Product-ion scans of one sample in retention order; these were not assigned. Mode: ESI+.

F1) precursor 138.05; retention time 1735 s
10-100% | 83.9127; 94.9049; 96.0164; 110.0396; 110.9787; 119.9508; 121.0598
0-10% | 69.9459; 85.0956; 121.9586

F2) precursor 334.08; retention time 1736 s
10-100% | 272.0656; 274.0409; 288.1598; 289.1371; 290.1970; 291.1559; 292.0999; 302.2108; 306.1882; 315.2094; 316.1750; 317.1206
0-10% | 234.0627; 273.0588; 275.2491; 298.1974; 301.1801; 305.1490

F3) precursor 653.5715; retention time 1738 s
10-100% | 326.1491; 383.2440; 384.4204; 402.3911; 414.0650; 467.1012; 523.1221; 569.2786; 579.3121; 592.4341; 593.0931; 608.1318; 610.3761; 627.4195; 635.7824; 636.4225; 636.9997; 637.5347

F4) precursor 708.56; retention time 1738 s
10-100% | 607.2999; 663.2711; 690.4681
0-10% | 226.0315; 376.3900; 487.2460; 514.4365; 561.3269; 592.2741; 593.5967; 630.5829; 648.5652; 662.4534

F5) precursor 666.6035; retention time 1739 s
10-100% | 435.0139; 461.4168; 505.3308; 552.9020; 578.4274; 605.4022; 609.4134; 610.1667; 610.6696; 624.2385; 625.5184; 630.1820; 631.3053; 639.4397; 640.6669; 643.2186; 648.1038; 649.0007

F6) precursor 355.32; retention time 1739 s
10-100% | 313.1822; 314.1706; 331.1238; 332.0451
0-10% | 295.2510; 296.1963; 337.1097

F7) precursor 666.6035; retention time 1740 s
10-100% | 319.3035; 417.0928; 422.1962; 457.4022; 480.0611; 521.2573; 526.5871; 534.2313; 591.3860; 597.1704; 606.6756; 610.3713; 622.4917; 623.3096; 627.0006; 632.0317; 648.9888; 650.3961

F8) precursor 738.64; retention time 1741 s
10-100% | 291.3450; 309.3849; 350.0305; 442.2139; 467.3882; 515.3922; 517.5751; 567.2990; 583.2372; 611.3027; 635.1697; 648.7441; 670.6521; 693.2389; 694.6110; 695.3059; 720.1962; 721.4574

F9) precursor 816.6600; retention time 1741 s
10-100% | 371.0930; 391.1959; 410.3113; 435.0951; 464.1564; 469.2734; 485.4153; 522.7159; 606.2581; 670.4017; 688.3347; 726.4873; 754.1973; 757.4379; 758.2336; 774.7104; 788.3330; 798.3864

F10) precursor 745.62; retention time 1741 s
10-100% | 397.1808; 405.2073; 415.0958; 427.0901; 444.1013; 445.1508; 483.5195; 491.1519; 548.2350; 580.4148; 609.2144; 641.1987; 657.1816; 661.1745; 701.3743; 702.3518; 718.1362; 727.4980

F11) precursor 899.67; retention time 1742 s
10-100% | 329.0375; 338.1675; 395.1628; 411.4278; 437.2249; 449.3711; 493.2278; 509.2394; 551.0070; 603.4904; 642.4658; 681.6790; 781.4554; 855.4038; 856.6793; 858.4501; 881.4288; 883.0327

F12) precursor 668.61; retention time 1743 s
10-100% | 316.2541; 324.2197; 375.2348; 473.4850; 491.3950; 507.2793; 527.4889; 578.5194; 581.1401; 597.5708; 598.1434; 604.5015; 621.9641; 623.5010; 625.3848; 640.4054; 650.3409; 651.2238

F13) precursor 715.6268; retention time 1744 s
10-100% | 271.9470; 426.4787; 468.3527; 498.2344; 525.4182; 565.3015; 571.3124; 587.1642; 630.0194; 646.8472; 656.2638; 657.2908; 669.2351; 671.4875; 672.3181; 687.7271; 697.1752; 698.3726

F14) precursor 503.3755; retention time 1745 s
10-100% | 193.0782; 207.0741; 443.0665; 445.0576; 457.2318; 458.2806; 459.2142; 461.1759; 476.3146; 485.2130; 486.1673; 487.1950
0-10% | 315.2643; 356.1948; 413.2260; 444.1396; 467.0583; 475.1900

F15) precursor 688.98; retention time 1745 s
10-100% | 348.1694; 356.9714; 357.8959; 376.1425; 387.1778; 398.2780; 399.0336; 491.2955; 500.3549; 539.4031; 577.7598; 593.3181; 621.0222; 630.0976; 643.2368; 645.3270; 670.4594; 671.1885

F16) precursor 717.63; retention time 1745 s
10-100% | 337.0820; 342.0013; 399.3659; 426.3979; 453.1448; 463.1268; 494.3937; 531.2939; 616.2140; 630.4447; 631.5623; 633.3478; 658.2484; 659.3743; 673.2872; 698.9412; 699.5084; 700.3206

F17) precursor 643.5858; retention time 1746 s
10-100% | 289.0973; 339.2298; 340.1719; 379.6928; 430.3735; 436.4118; 451.1461; 489.4033; 515.3352; 544.3230; 583.3788; 585.1500; 596.9922; 599.2290; 600.6674; 607.5802; 625.2568; 626.3193

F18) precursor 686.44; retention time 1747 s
10-100% | 359.1421; 439.2331; 464.3590; 467.6917; 480.2275; 540.2770; 550.2948; 560.6169; 614.2377; 618.4160; 627.2618; 630.9844; 639.9948; 656.6805; 658.2858; 667.5534; 668.3245; 669.5154

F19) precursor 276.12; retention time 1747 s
10-100% | 190.1592; 204.0758; 216.0789; 217.0916; 217.9917; 230.1404; 231.2220; 232.2011; 233.1858; 234.0863; 240.1648; 245.2158; 247.1537; 248.2445; 257.2487; 258.1223; 259.0724; 261.0591

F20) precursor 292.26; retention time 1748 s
10-100% | 219.1990; 232.1055; 246.1312; 248.2275; 263.9919; 274.1505; 275.1638
0-10% | 150.1100; 222.0918; 233.1801; 247.0216; 250.2052; 251.2309; 256.1937; 263.0433; 265.2779; 276.0719; 277.2027

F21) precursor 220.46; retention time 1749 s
10-100% | 148.0636; 150.0004; 161.0825; 162.1606; 164.0685; 175.0845; 177.0074; 178.0678; 179.1320; 190.1675; 192.0396; 193.1730; 202.0580; 203.0494; 204.0534; 205.2356
0-10% | 176.0531; 191.0748

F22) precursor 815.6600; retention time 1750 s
10-100% | 725.4800; 727.2990; 757.5275; 773.4230; 797.6945
0-10% | 353.2426; 390.1134; 392.0105; 424.0709; 429.3043; 475.5794; 484.5377; 741.4993; 757.0021; 770.5477; 771.2081; 774.5008; 799.3892

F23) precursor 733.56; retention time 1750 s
10-100% | 243.1501; 260.9818; 335.9879; 347.2214; 439.3986; 445.2302; 477.6678; 489.2155; 573.1342; 617.1574; 620.1534; 647.4790; 649.0054; 671.3069; 689.2154; 706.4813; 715.4503; 733.5676

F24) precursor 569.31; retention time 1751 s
10-100% | 341.1264; 395.2372; 444.1654; 467.4005; 480.3590; 501.3169; 507.2042; 509.2328; 510.2918; 511.4933; 512.3759; 523.2645; 524.1061; 525.3094; 533.3807; 550.3232; 551.3229; 552.2761

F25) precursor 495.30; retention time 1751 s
10-100% | 301.1194; 397.3301; 409.4492; 410.4003; 427.3550; 431.1754; 435.3226; 439.0462; 450.0070; 451.2434; 452.2074; 453.9882; 465.2573; 467.1464; 468.3392; 477.2223; 478.1411
0-10% | 318.9117

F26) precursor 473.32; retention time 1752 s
10-100% | 361.1534; 413.2667; 417.1303; 429.1856; 431.1944; 455.0953
0-10% | 282.8714; 391.0600; 405.0946; 411.2998; 427.0284; 428.2571; 430.2533; 445.1692; 454.2894; 456.3090; 473.3259

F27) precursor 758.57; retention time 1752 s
10-100% | 352.1800; 390.4002; 394.0291; 417.2745; 423.3559; 438.3205; 438.8910; 455.1329; 463.0743; 469.0382; 554.9492; 596.8876; 617.7219; 683.0351; 715.6088; 716.3013; 740.3778; 741.1945

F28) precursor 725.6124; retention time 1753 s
10-100% | 431.1660; 449.1078; 473.3326; 657.1600; 681.5995; 707.4432
0-10% | 221.0125; 445.3636; 447.1506; 472.7238; 545.3082; 593.6124; 623.7286; 635.1554; 665.1869; 667.5100; 679.3825; 683.6912

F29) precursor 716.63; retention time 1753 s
10-100% | 260.9287; 403.4072; 417.4165; 429.0652; 534.3781; 569.1023; 587.9699; 615.4025; 636.2570; 640.4453; 657.2821; 658.3519; 660.5032; 670.5346; 672.0392; 672.7706; 680.4257; 698.0834

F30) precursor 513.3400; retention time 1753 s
10-100% | 303.1643; 312.3307; 324.1779; 327.3016; 347.2001; 441.2360; 445.0289; 453.2132; 467.2723; 468.1587; 469.0982; 470.2701; 482.0673; 485.3094; 494.4845; 495.2221; 496.3229; 498.3115

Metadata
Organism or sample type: Ircinia campana
Mass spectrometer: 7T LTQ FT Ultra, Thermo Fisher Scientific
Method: reverse phase LC, positive ESI, FT-ICR
Setting: near-shore hard bottom reef
Treatment: inhalant reef water
Material: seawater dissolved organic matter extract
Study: MetaboLights MTBLS281 - GNPS Sponge exhalent seawater contains a unique chemical profile of dissolved organic matter
